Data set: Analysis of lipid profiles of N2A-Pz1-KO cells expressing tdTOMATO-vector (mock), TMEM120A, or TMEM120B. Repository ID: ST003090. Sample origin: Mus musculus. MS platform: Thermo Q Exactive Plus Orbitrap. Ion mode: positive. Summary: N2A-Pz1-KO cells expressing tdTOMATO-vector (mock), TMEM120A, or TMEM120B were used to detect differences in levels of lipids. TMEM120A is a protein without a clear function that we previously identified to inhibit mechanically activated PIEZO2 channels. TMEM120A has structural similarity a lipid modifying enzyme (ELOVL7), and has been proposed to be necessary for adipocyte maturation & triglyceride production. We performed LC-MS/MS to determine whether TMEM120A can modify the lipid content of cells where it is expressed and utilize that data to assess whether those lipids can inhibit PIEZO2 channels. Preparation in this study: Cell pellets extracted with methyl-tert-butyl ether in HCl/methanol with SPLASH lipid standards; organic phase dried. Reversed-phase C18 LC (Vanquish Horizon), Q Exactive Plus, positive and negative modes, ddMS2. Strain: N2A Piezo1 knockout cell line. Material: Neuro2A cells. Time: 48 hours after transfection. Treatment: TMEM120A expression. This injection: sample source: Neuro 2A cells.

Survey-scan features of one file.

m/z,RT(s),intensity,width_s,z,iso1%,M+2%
845.6465,864,2.1e5,17,-,-,-
901.6706,864,1.0e5,12,-,-,-
608.5935,864,8.3e4,3,-,-,-
854.6615,864,1.4e5,12,-,-,-
582.6290,864,9.7e4,11,-,-,-
604.5775,865,2.6e5,12,-,-,-
714.5870,865,2.0e5,21,-,-,-
808.6410,865,1.9e5,8,-,-,-
633.6151,865,1.3e5,10,-,-,-
371.2040,865,1.1e5,17,-,-,-
799.6034,865,6.8e5,16,-,-,-
607.5905,865,3.2e5,10,-,-,-
735.5974,865,3.0e5,12,-,-,-
848.6511,865,2.7e5,13,1,63,-
834.6569,865,2.4e5,12,-,-,-
315.1220,865,1.0e5,8,-,-,-
372.3183,865,9.9e4,13,-,-,-
838.5583,865,8.0e4,8,-,-,-
900.6673,866,1.3e5,22,-,-,-
932.6936,866,9.3e4,13,-,-,-
812.6528,866,8.6e4,9,-,-,-
810.6807,866,7.3e5,15,1,51,-
974.7485,866,3.3e5,11,-,-,-
509.5400,866,2.7e5,12,1,40,-
810.6519,866,1.7e5,12,-,-,-
672.5765,866,1.2e5,7,-,-,-
917.7665,866,1.1e5,13,-,-,-
665.5107,866,7.5e4,4,-,-,-
637.5588,867,7.2e5,14,1,22,-
1071.5827,867,2.4e5,16,-,-,-
832.0666,867,1.5e5,13,-,-,-
641.5108,867,1.1e5,11,-,-,-
591.5515,867,8.5e4,4,-,-,-
778.6309,867,8.1e4,6,-,-,-
610.6600,867,8.0e4,4,-,-,-
434.3107,867,7.9e4,4,-,-,-
576.5707,867,3.6e5,13,1,41,-
803.6603,867,2.3e5,12,-,-,-
833.7095,867,1.3e5,13,-,-,-
346.3325,867,1.2e5,9,-,-,-
